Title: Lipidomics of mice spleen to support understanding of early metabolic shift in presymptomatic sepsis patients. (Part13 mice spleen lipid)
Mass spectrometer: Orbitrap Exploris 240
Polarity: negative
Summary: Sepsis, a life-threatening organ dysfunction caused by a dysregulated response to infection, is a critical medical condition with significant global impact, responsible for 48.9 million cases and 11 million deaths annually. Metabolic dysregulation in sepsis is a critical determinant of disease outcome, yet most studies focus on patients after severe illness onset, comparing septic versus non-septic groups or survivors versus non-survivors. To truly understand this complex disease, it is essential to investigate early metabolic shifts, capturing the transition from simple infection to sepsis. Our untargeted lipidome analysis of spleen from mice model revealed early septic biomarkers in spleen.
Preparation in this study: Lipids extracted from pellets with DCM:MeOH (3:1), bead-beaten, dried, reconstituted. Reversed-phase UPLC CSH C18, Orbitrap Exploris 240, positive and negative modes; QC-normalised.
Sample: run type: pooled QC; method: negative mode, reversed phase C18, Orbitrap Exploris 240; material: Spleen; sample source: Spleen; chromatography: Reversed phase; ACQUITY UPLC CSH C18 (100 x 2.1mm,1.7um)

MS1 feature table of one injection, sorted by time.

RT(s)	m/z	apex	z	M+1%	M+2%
802	817.157	2.3e5	-	-	-
802	1240.074	2.0e5	-	-	-
802	819.157	1.9e5	-	-	-
802	1260.136	1.9e5	-	-	-
803	1156.185	7.0e5	-	-	-
803	609.558	5.2e5	1	39	-
803	1311.070	2.2e5	-	-	-
803	727.108	2.0e5	-	-	-
804	203.082	4.8e5	-	-	-
804	1241.077	3.9e5	1	101	-
804	1115.056	2.6e5	-	-	-
804	796.585	2.5e5	-	-	-
804	1132.136	2.5e5	-	-	-
804	491.359	2.3e5	-	-	-
804	1302.042	2.2e5	-	-	-
804	1161.139	1.9e5	-	-	-
804	792.612	1.1e6	1	56	-
804	953.123	7.9e5	1	86	75
804	1084.150	7.6e5	-	-	-
804	1166.213	3.8e5	-	-	-
804	1116.057	3.4e5	-	-	-
804	1100.163	3.2e5	-	-	-
804	1098.160	3.2e5	-	-	-
804	1244.073	2.8e5	-	-	-
804	1262.134	2.3e5	-	-	-
804	836.534	2.0e5	-	-	-
804	1174.192	2.0e5	-	-	-
804	1102.161	2.0e5	-	-	-
805	846.562	1.2e6	1	58	-
805	1091.154	1.1e6	1	66	48
805	1180.199	1.1e6	1	61	36
805	1160.055	9.9e5	1	109	-
805	1170.084	6.7e5	1	92	109
805	1221.185	6.6e5	-	-	-
805	914.549	4.9e5	-	-	-
805	1117.055	4.9e5	1	30	-
805	1250.104	4.6e5	-	-	-
805	1224.183	4.5e5	-	-	-
805	1150.025	4.1e5	1	89	-
805	908.533	3.3e5	-	-	-
805	1027.302	2.9e5	-	-	-
805	828.590	2.9e5	-	-	-
805	870.564	2.7e5	-	-	-
805	1186.139	2.4e5	-	-	-
805	802.575	1.4e6	1	54	-
805	1152.023	6.2e5	1	84	-
805	843.659	4.9e5	1	54	-
805	249.978	4.8e5	-	-	-
805	1216.144	2.6e5	-	-	-
805	976.520	2.5e5	-	-	-
805	1249.198	2.3e5	-	-	-
806	743.139	9.6e5	1	48	41
806	1020.222	8.5e5	1	86	50
806	221.025	2.9e5	-	-	-
806	942.206	2.3e5	-	-	-
807	995.260	1.7e6	-	-	-
807	818.627	5.4e5	1	48	-
807	808.586	2.8e5	-	-	-
807	833.190	2.6e5	-	-	-
807	996.260	1.7e6	1	88	59
807	1178.778	4.9e5	1	53	-
807	910.654	3.4e5	1	76	-
808	310.931	3.0e5	-	-	-
809	692.339	7.2e5	1	23	-
809	1152.760	2.7e5	-	-	-
809	1310.070	2.3e5	-	-	-
809	1153.187	1.9e6	1	84	62
809	1151.188	1.5e6	1	106	-
809	1110.117	1.4e6	1	103	81
809	1024.177	1.0e6	-	-	-
809	1125.175	3.4e5	1	84	74
809	1185.183	3.3e5	1	109	107
809	1056.092	3.2e5	-	-	-
809	1243.074	3.1e5	-	-	-
809	624.557	2.9e5	-	-	-
809	1151.069	2.0e5	-	-	-
810	1090.059	1.7e6	1	88	-
810	1037.196	8.0e5	1	95	87
810	1204.101	7.0e5	1	78	97
810	807.101	6.6e5	-	-	-
810	1216.132	6.5e5	1	83	54
810	1214.153	6.0e5	1	97	-
810	1102.174	5.4e5	1	58	32
810	1157.177	5.2e5	-	-	-
810	1057.090	4.4e5	1	70	-
810	973.188	4.4e5	-	-	-
810	898.153	3.4e5	-	-	-
810	1115.143	3.1e5	1	77	83
810	1183.201	2.8e5	-	-	-
810	1055.091	2.8e5	-	-	-
811	894.658	3.5e5	1	67	-
811	702.544	3.2e5	-	-	-
811	248.961	2.2e5	-	-	-
811	1266.230	8.2e5	-	-	-
811	242.943	6.0e5	-	-	-
811	848.578	3.3e5	1	41	-
811	461.115	2.9e5	-	-	-
812	1042.121	1.4e6	1	65	40
812	1032.092	1.1e6	1	66	-
812	1040.121	1.0e6	1	101	-
812	868.644	4.5e5	1	52	-
812	1050.150	3.7e5	1	73	89
812	639.127	3.2e5	-	-	-
812	1379.221	2.2e5	-	-	-
812	1312.069	1.9e5	-	-	-
813	833.189	1.0e6	1	64	59
813	1265.230	5.8e5	-	-	-
813	1277.099	5.3e5	1	97	-
813	1381.216	2.9e5	-	-	-
813	747.136	2.8e5	-	-	-
813	1267.229	7.7e5	1	74	51
813	521.083	4.3e5	-	-	-
814	1120.141	1.4e6	1	63	50
814	1128.175	1.1e6	-	-	-
814	1118.144	8.6e5	1	92	-
814	1130.173	8.2e5	-	-	-
814	796.546	3.5e5	-	-	-
814	840.657	3.1e5	-	-	-
815	950.166	6.0e5	-	-	-
815	949.163	5.1e5	-	-	-
815	1085.190	2.6e5	-	-	-
815	1071.167	1.4e6	1	86	101
815	921.150	1.0e6	1	82	65
816	804.590	1.1e6	-	-	-
816	203.074	9.4e5	-	-	-
816	936.112	6.1e5	-	-	-
816	915.630	4.7e5	-	-	-
816	954.127	3.6e5	-	-	-
817	1199.285	1.5e6	-	-	-
817	847.646	1.5e6	-	-	-
817	993.650	1.2e6	1	54	-
817	987.632	9.9e5	1	52	-
817	1016.725	8.3e5	1	101	-
817	1327.194	6.6e5	1	63	-
817	1055.619	5.6e5	-	-	-
817	227.496	4.8e5	-	-	-
817	1174.465	1.6e6	-	-	-
817	877.212	1.4e6	1	78	87
817	1176.110	9.8e5	-	-	-
817	822.601	9.7e5	1	72	-
817	874.664	9.4e5	-	-	-
817	1222.184	9.2e5	1	97	53
817	1160.163	7.9e5	-	-	-
817	937.109	6.6e5	-	-	-
817	1132.132	6.5e5	1	76	66
817	201.071	6.3e5	-	-	-
817	1235.143	6.2e5	-	-	-
817	227.493	6.1e5	-	-	-
817	1240.144	4.2e5	-	-	-
817	1123.608	3.7e5	-	-	-
818	805.593	8.9e5	-	-	-
818	1189.227	6.4e5	-	-	-
818	996.077	5.1e5	1	84	-
818	1145.098	5.0e5	-	-	-
818	1272.208	1.2e6	1	106	100
818	862.184	1.2e6	1	75	35
818	861.183	1.2e6	-	-	-
818	848.649	6.5e5	-	-	-
818	889.196	5.3e5	1	87	63
818	916.637	3.4e5	-	-	-
819	1098.201	1.6e6	-	-	-
819	1097.201	1.5e6	-	-	-
819	899.646	1.3e6	1	54	-
819	935.112	7.7e5	-	-	-
819	860.638	6.0e5	1	54	-
819	1009.130	5.7e5	1	74	-
819	967.633	4.6e5	-	-	-
819	821.630	2.8e5	-	-	-
820	1153.187	1.7e6	-	-	-
820	1262.179	1.2e6	1	123	-
820	730.575	3.8e5	1	49	-
821	1159.237	1.6e6	-	-	-
821	1227.221	5.5e5	-	-	-
822	1213.155	3.8e5	1	96	92
822	1212.154	2.9e5	-	-	-
822	1293.169	2.8e5	1	59	-
822	1277.100	1.7e6	1	107	-
822	1254.147	9.8e5	1	99	77
822	206.973	9.6e5	-	-	-
822	1252.147	5.8e5	1	106	-
822	754.575	4.0e5	1	51	-
822	886.654	3.1e5	1	62	-
822	221.025	2.4e5	-	-	-
823	780.590	8.5e5	1	49	14
823	1441.187	2.2e5	-	-	-
823	844.605	1.9e5	-	-	-
824	491.359	2.4e5	-	-	-
824	1216.154	1.9e5	-	-	-
824	1065.222	6.6e5	1	87	77
824	1084.148	5.2e5	-	-	-
824	1205.059	4.9e5	1	113	-
824	936.669	3.0e5	1	64	-
824	769.622	2.8e5	1	50	-
824	1253.066	2.8e5	1	87	70
824	1251.068	2.4e5	1	90	-
825	1076.116	7.2e5	1	64	53
825	1074.113	4.8e5	1	78	-
825	1296.109	4.1e5	1	98	80
825	1304.210	2.8e5	-	-	-
825	1295.108	2.7e5	-	-	-
826	1050.150	4.5e5	-	-	-
826	1085.218	2.9e5	1	102	109
826	1383.215	2.0e5	-	-	-
826	910.652	2.0e5	1	57	-
826	1042.121	9.2e5	1	55	38
826	1040.122	7.5e5	1	99	-
826	1180.202	7.4e5	1	71	-
826	521.083	7.0e5	1	52	47
826	1051.151	5.7e5	1	88	46
826	861.183	5.7e5	1	74	71
826	661.109	5.0e5	1	52	34
826	964.211	3.2e5	-	-	-
826	1325.301	2.5e5	1	63	-
826	1337.065	2.1e5	1	117	-
827	1152.188	1.6e6	-	-	-
827	1151.187	1.3e6	-	-	-
827	1155.185	1.2e6	1	65	-
827	977.231	5.1e5	1	90	97
827	1193.097	3.8e5	-	-	-
827	1032.091	3.7e5	1	57	56
827	1030.092	2.3e5	1	73	-
827	1074.167	2.1e5	-	-	-
827	1206.091	2.0e5	-	-	-
827	1027.245	1.9e5	-	-	-
827	1174.201	1.9e5	-	-	-
828	235.926	5.5e5	-	-	-
828	1215.137	2.9e5	-	-	-
828	1388.001	2.3e5	1	125	-
828	949.163	1.4e6	1	85	83
828	878.125	3.3e5	-	-	-
828	1077.187	3.2e5	1	81	-
828	879.124	3.0e5	-	-	-
828	1076.191	2.7e5	-	-	-
828	1204.281	2.6e5	1	105	61
829	1039.215	9.3e5	1	96	94
829	1323.106	3.9e5	1	104	-
829	1174.110	2.4e5	1	82	109
829	1075.188	2.4e5	-	-	-
829	1302.205	2.0e5	-	-	-
830	628.544	6.4e5	1	40	40
830	1325.106	5.5e5	1	52	39
830	772.586	5.1e5	1	57	-
830	654.559	3.7e5	-	-	-
830	912.670	2.3e5	-	-	-
830	1442.188	2.0e5	1	86	56
830	664.588	1.1e6	1	43	12
830	655.563	6.2e5	1	50	-
830	1009.130	4.1e5	1	95	82
830	1379.107	3.5e5	1	134	-
830	1380.221	3.0e5	-	-	-
830	1069.278	3.0e5	1	80	-
830	1440.190	2.3e5	-	-	-
831	1091.221	1.5e6	-	-	-
831	859.690	1.5e6	1	48	17
831	871.662	1.3e6	1	57	17
831	1101.253	1.2e6	1	99	95
831	1146.093	1.1e6	1	104	77
831	1145.093	9.3e5	-	-	-
831	461.116	8.3e5	1	40	23
831	567.088	8.1e5	1	51	37
831	1173.225	7.3e5	1	34	-
831	803.105	6.5e5	1	74	77
831	990.646	6.3e5	1	55	-
831	1428.119	4.7e5	-	-	-
831	893.154	4.2e5	1	77	73
831	507.122	4.2e5	1	35	-
831	1114.227	4.0e5	-	-	-
831	1056.047	3.9e5	1	79	51
831	1400.029	3.9e5	1	65	59
831	1192.097	3.8e5	-	-	-
831	984.630	3.4e5	1	57	-
831	927.677	3.3e5	1	39	-
831	1191.096	3.1e5	-	-	-
831	1329.198	3.0e5	-	-	-
831	939.644	2.9e5	-	-	-
831	912.625	2.8e5	1	54	64
831	1194.096	2.6e5	-	-	-
831	953.589	2.6e5	1	91	-
831	1398.031	2.0e5	1	131	-
831	1144.130	2.0e5	-	-	-
831	980.614	2.0e5	-	-	-
831	1021.577	2.0e5	-	-	-
832	1162.226	5.8e5	1	93	66
832	798.601	2.9e5	1	38	-
832	896.643	1.0e6	1	53	18
832	1248.219	9.3e5	1	99	82
832	1247.218	7.1e5	-	-	-
832	527.447	4.3e5	1	39	-
832	833.674	4.0e5	1	40	-
832	1279.299	3.1e5	-	-	-
832	1472.346	2.6e5	1	121	96
832	1414.163	2.4e5	1	95	-
833	818.628	1.1e6	1	46	44
833	1263.138	9.1e5	1	104	106
833	1379.221	3.3e5	-	-	-
833	1383.872	2.8e5	1	101	-
833	964.631	2.6e5	1	50	-
833	1192.224	2.3e5	-	-	-
833	848.614	2.1e5	-	-	-
833	1392.295	2.0e5	1	101	80
833	707.594	1.8e6	1	48	-
833	758.591	7.6e5	-	-	-
833	1381.220	4.6e5	1	63	-
833	1430.119	4.6e5	-	-	-
833	1427.118	3.4e5	-	-	-
833	1303.209	3.2e5	-	-	-
833	1305.210	2.5e5	-	-	-
833	1216.130	2.2e5	-	-	-
833	1214.143	2.0e5	-	-	-
835	1339.193	1.2e6	1	69	51
835	1337.197	1.1e6	-	-	-
835	806.606	6.1e5	1	53	-
835	1355.189	3.9e5	-	-	-
835	1327.176	1.5e6	-	-	-
835	1038.236	1.4e6	1	84	-
835	664.588	1.2e6	-	-	-
835	1346.226	9.2e5	1	117	-
835	1349.224	6.0e5	-	-	-
835	1332.160	5.9e5	-	-	-
835	1366.139	4.6e5	-	-	-
835	893.155	4.3e5	-	-	-
835	1071.169	4.0e5	-	-	-
835	1363.289	3.7e5	-	-	-
835	1042.225	2.5e5	-	-	-
836	203.087	1.9e6	-	-	-
836	951.233	1.7e6	1	96	64
836	298.047	1.4e6	-	-	-
836	1273.305	1.3e6	1	103	89
836	1248.500	1.2e6	-	-	-
836	1037.234	1.2e6	-	-	-
836	299.044	1.1e6	-	-	-
836	1011.199	1.1e6	1	72	67
836	1248.118	9.7e5	-	-	-
836	1325.195	6.2e5	-	-	-
836	304.914	5.9e5	-	-	-
836	312.332	4.5e5	-	-	-
836	1364.142	4.1e5	-	-	-
836	201.071	3.9e5	-	-	-
836	1100.271	3.6e5	-	-	-
836	744.095	3.4e5	-	-	-
836	803.199	3.4e5	-	-	-
837	521.082	1.9e6	1	49	22
837	1101.257	9.1e5	-	-	-
837	935.112	7.7e5	1	84	79
837	203.074	7.5e5	-	-	-
837	1261.283	5.3e5	1	105	-
837	227.494	4.8e5	-	-	-
837	1253.210	4.6e5	-	-	-
837	1260.285	3.9e5	-	-	-
837	878.213	3.9e5	1	81	-
837	1361.295	3.8e5	-	-	-
837	440.889	3.5e5	-	-	-
837	1073.165	3.0e5	-	-	-
837	1029.236	2.4e5	-	-	-
837	1326.175	1.4e6	-	-	-
837	1102.259	1.1e6	1	106	-
837	1281.292	4.3e5	-	-	-
837	1350.222	4.2e5	-	-	-
837	877.210	3.3e5	-	-	-
837	1272.305	3.2e5	-	-	-
837	1105.251	2.9e5	-	-	-
837	508.876	2.8e5	-	-	-
838	1203.174	1.8e6	1	105	-
838	1338.194	1.5e6	-	-	-
838	1336.197	9.9e5	-	-	-
838	1162.159	8.2e5	-	-	-
838	671.099	5.9e5	1	53	-
838	1154.184	5.3e5	-	-	-
838	913.661	4.8e5	-	-	-
838	446.905	2.9e5	-	-	-
839	1179.176	1.6e6	1	59	29
839	1277.101	1.5e6	-	-	-
839	1266.228	1.3e6	1	117	105
839	1233.191	3.3e5	-	-	-
839	1303.212	2.9e5	1	83	-
839	1111.306	2.8e5	1	94	-
839	1388.168	2.6e5	-	-	-
839	1214.222	2.5e5	1	65	-
839	1382.215	2.2e5	-	-	-
839	1183.269	9.4e5	1	105	86
839	1212.224	2.7e5	-	-	-
839	1206.067	2.7e5	1	107	-
839	1379.224	2.3e5	1	131	-
839	1386.169	2.1e5	-	-	-
840	1194.160	8.4e5	1	92	78
840	1192.163	6.5e5	1	93	-
840	1202.192	4.6e5	-	-	-
840	1184.131	3.7e5	1	70	-
840	1325.105	2.2e5	-	-	-
841	807.610	1.9e5	-	-	-
842	1121.241	7.3e5	1	59	42
842	1329.039	2.6e5	-	-	-
843	1154.163	1.2e6	1	106	104
843	1233.263	6.4e5	1	119	-
843	995.077	5.1e5	1	85	81
843	1330.046	4.2e5	1	83	67
843	804.106	2.8e5	-	-	-
843	805.105	2.4e5	-	-	-
843	1339.067	2.1e5	1	78	71
843	820.643	2.1e5	1	42	-
